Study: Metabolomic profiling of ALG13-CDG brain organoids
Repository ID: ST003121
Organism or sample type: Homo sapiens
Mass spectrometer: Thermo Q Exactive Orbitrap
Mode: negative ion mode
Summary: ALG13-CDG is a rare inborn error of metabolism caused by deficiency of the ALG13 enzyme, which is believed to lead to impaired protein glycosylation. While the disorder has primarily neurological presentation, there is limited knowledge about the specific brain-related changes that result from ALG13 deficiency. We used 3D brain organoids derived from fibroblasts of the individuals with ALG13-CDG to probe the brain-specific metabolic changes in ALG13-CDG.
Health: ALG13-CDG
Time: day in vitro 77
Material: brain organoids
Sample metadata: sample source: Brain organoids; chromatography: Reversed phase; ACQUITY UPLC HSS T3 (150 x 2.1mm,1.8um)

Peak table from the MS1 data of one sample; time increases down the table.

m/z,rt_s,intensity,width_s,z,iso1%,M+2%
133.924,1212,6.0e5,118,-,-,-
169.087,1212,2.5e6,36,1,10,-
217.048,1214,1.7e6,11,-,-,-
270.207,1214,6.3e5,68,-,-,-
184.098,1214,1.8e6,25,1,10,-
171.103,1217,4.1e6,23,1,9,-
147.030,1217,1.2e6,8,-,-,-
96.960,1219,6.1e5,93,-,-,-
212.075,1220,1.5e7,35,-,-,-
200.129,1220,4.0e6,20,-,-,-
214.109,1220,1.6e6,38,-,-,-
159.122,1220,5.7e5,101,-,-,-
337.286,1221,5.8e5,32,-,-,-
130.944,1223,1.7e7,2,-,-,-
116.929,1225,1.8e7,2,-,-,-
100.934,1226,8.1e6,33,-,-,-
256.228,1226,1.8e6,20,1,17,-
229.062,1228,7.0e5,10,-,-,-
298.238,1229,5.7e5,22,-,-,-
147.030,1232,1.2e6,4,-,-,-
130.944,1233,1.8e7,29,-,-,-
212.075,1233,1.3e7,3,-,-,-
87.009,1233,7.6e6,4,-,-,-
129.056,1233,4.9e6,124,-,-,-
132.924,1233,4.8e6,35,-,-,-
214.181,1233,2.9e6,119,-,-,-
270.088,1233,5.8e5,134,-,-,-
212.075,1236,1.5e7,11,-,-,-
133.014,1236,2.2e6,82,-,-,-
224.129,1236,2.0e6,30,-,-,-
352.158,1236,2.0e6,89,-,-,-
147.030,1236,1.2e6,9,-,-,-
168.067,1236,9.8e5,50,-,-,-
182.119,1236,9.6e5,65,-,-,-
173.130,1236,5.7e5,101,-,-,-
159.103,1237,1.5e7,29,-,-,-
116.929,1239,1.6e7,7,-,-,-
87.009,1239,8.1e6,222,-,-,-
399.323,1240,1.7e6,42,-,-,-
296.187,1242,6.3e5,21,-,-,-
147.020,1244,7.6e5,613,-,-,-
505.989,1247,1.9e6,42,-,-,-
190.051,1250,7.5e6,10,1,10,-
222.077,1251,1.8e6,10,-,-,-
241.106,1252,3.4e6,16,1,11,-
319.212,1253,2.7e6,12,-,-,-
369.177,1253,8.1e5,21,1,14,-
159.106,1254,1.3e6,6,-,-,-
212.075,1254,1.5e7,11,-,-,-
499.412,1255,7.1e5,18,-,-,-
116.929,1256,9.0e6,8,-,-,-
130.944,1259,1.1e7,6,-,-,-
242.140,1259,2.5e6,17,1,12,-
159.107,1259,8.9e5,4,-,-,-
142.124,1261,8.5e6,8,1,9,-
141.092,1261,1.1e7,6,-,-,-
186.114,1263,4.9e6,22,1,10,-
141.017,1263,1.6e7,3,-,-,-
130.944,1263,1.1e7,4,-,-,-
141.092,1265,9.8e6,4,-,-,-
212.075,1265,1.5e7,13,-,-,-
130.944,1270,1.2e7,7,-,-,-
184.098,1270,5.4e6,15,1,10,-
256.119,1270,6.1e5,32,1,13,-
130.944,1274,1.1e7,2,-,-,-
115.077,1276,1.5e6,24,1,7,-
286.238,1281,3.8e6,28,1,17,-
116.929,1282,8.1e6,17,-,-,-
464.106,1282,1.0e6,76,-,-,-
128.108,1284,7.4e5,16,-,-,-
157.087,1285,9.7e6,5,-,-,-
212.166,1286,1.5e6,27,1,13,-
157.087,1288,1.5e7,15,1,8,1
116.929,1288,8.2e6,7,-,-,-
119.035,1288,5.1e6,12,-,-,-
113.097,1288,3.6e6,19,1,7,-
143.071,1288,2.7e6,17,-,-,-
326.197,1288,7.4e5,24,-,-,-
214.145,1290,1.6e6,18,-,-,-
207.012,1292,2.3e6,12,1,12,5
201.113,1293,8.0e5,17,-,-,-
244.155,1294,1.6e7,15,1,13,1
130.087,1296,5.8e5,35,-,-,-
214.109,1300,8.5e5,38,1,13,-
130.944,1300,1.4e7,32,-,-,-
210.150,1301,1.5e7,22,-,-,-
116.929,1303,1.0e7,5,-,-,-
211.153,1303,2.0e6,21,-,-,-
270.171,1303,6.7e5,27,1,14,-
240.124,1303,2.6e6,16,-,-,-
173.082,1306,4.8e6,16,1,9,-
216.124,1306,1.9e6,15,1,11,-
286.166,1307,1.6e6,22,1,16,-
147.030,1307,6.4e5,5,-,-,-
271.155,1307,1.1e6,19,1,15,-
184.098,1308,1.1e7,14,1,9,-
130.944,1310,1.5e7,12,-,-,-
198.150,1310,1.1e6,26,1,12,-
141.092,1311,6.6e6,19,-,-,-
147.030,1311,6.0e5,14,-,-,-
